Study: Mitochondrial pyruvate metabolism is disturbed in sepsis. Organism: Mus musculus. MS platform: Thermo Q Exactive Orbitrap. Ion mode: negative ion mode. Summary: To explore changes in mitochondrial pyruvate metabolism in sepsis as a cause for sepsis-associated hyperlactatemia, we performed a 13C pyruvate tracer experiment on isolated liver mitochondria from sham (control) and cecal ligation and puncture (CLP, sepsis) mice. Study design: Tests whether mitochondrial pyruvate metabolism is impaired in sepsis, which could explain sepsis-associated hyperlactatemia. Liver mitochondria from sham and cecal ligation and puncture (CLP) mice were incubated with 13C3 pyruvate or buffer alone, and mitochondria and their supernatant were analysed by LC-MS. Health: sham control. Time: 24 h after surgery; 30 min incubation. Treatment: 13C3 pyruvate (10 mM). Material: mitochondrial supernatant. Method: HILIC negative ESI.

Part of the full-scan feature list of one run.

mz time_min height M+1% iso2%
324.166 8.84 4.0e5 - -
210.931 8.85 5.0e6 5 26
187.884 8.85 4.5e6 - -
189.882 8.85 3.1e6 - -
197.808 8.85 1.6e6 - -
127.874 8.85 1.6e6 - -
195.811 8.85 1.2e6 - -
70.946 8.85 1.1e6 - -
72.943 8.85 1.0e6 - -
186.887 8.85 1.0e6 - -
129.871 8.85 1.0e6 - -
92.928 8.85 9.2e5 - -
272.154 8.85 7.8e5 - -
130.868 8.85 7.6e5 - -
162.842 8.85 7.3e5 - -
199.805 8.85 7.1e5 - -
94.925 8.85 6.6e5 - -
164.839 8.85 6.4e5 - -
274.151 8.85 5.3e5 - -
292.095 8.85 5.3e5 - -
124.894 8.85 5.2e5 - -
257.818 8.85 4.8e5 - -
255.821 8.85 4.2e5 - -
131.866 8.85 3.8e5 - -
153.869 8.85 3.7e5 - -
298.141 8.86 1.3e6 13 36
232.087 8.86 1.2e6 - -
210.090 8.86 1.1e6 - -
191.879 8.86 4.5e5 - -
136.892 8.86 4.1e5 - -
330.131 8.86 3.7e5 - -
196.111 8.86 3.6e5 - -
224.069 8.86 3.3e5 - -
125.892 8.87 5.6e5 - -
294.110 8.87 3.8e5 - -
197.022 8.87 3.6e5 - -
211.929 8.88 8.6e6 5 32
116.972 8.88 2.7e6 - -
163.840 8.88 2.7e6 - -
165.837 8.88 2.5e6 - -
293.931 8.88 1.8e6 - -
194.095 8.88 1.6e6 - -
134.895 8.88 1.4e6 - -
130.957 8.88 1.3e6 - -
99.009 8.88 1.3e6 - -
128.871 8.88 1.3e6 - -
321.230 8.88 9.8e5 18 30
118.969 8.88 9.3e5 - -
167.834 8.88 8.0e5 - -
184.905 8.88 7.9e5 - -
234.084 8.88 7.9e5 - -
295.928 8.88 5.7e5 - -
132.954 8.88 5.0e5 - -
292.933 8.88 4.3e5 - -
215.032 8.88 4.0e5 - -
160.999 8.90 6.6e5 - -
196.092 8.90 5.7e5 - -
195.934 8.91 4.1e5 - -
72.993 8.93 1.4e6 - -
346.294 8.94 7.5e5 - -
399.978 8.96 8.6e5 - -
338.141 8.96 7.1e5 - -
335.077 8.96 4.2e5 - -
238.947 8.96 3.7e5 - -
169.051 8.96 3.7e5 - -
140.917 8.97 3.1e5 - -
205.963 8.98 6.5e5 - -
122.907 8.98 5.3e5 - -
132.030 8.98 3.7e5 - -
102.056 8.99 3.2e5 - -
83.014 8.99 3.0e5 - -
130.944 9.00 6.3e6 - -
171.027 9.00 2.0e6 - -
204.965 9.01 6.5e5 - -
92.034 9.02 5.8e5 - -
139.080 9.03 2.9e6 - -
201.038 9.03 5.1e5 - -
100.040 9.05 5.3e5 - -
138.074 9.06 3.1e5 - -
233.994 9.07 5.0e5 - -
134.025 9.07 4.2e5 - -
112.004 9.07 3.1e5 - -
118.030 9.08 8.0e5 - -
199.022 9.08 5.5e5 - -
188.129 9.08 4.4e5 - -
156.005 9.09 3.2e5 - -
303.236 9.11 3.8e5 - -
300.126 9.12 2.8e6 12 -
215.053 9.12 3.3e5 - -
301.980 9.12 3.1e5 - -
128.035 9.14 2.6e6 - -
199.028 9.15 5.2e5 - -
263.968 9.15 4.8e5 - -
146.966 9.15 3.2e5 - -
163.004 9.16 3.6e5 - -
305.022 9.18 7.6e5 - -
123.009 9.18 4.0e5 - -
78.959 9.19 1.0e6 - -
174.019 9.19 4.3e5 - -
138.020 9.19 3.6e5 - -
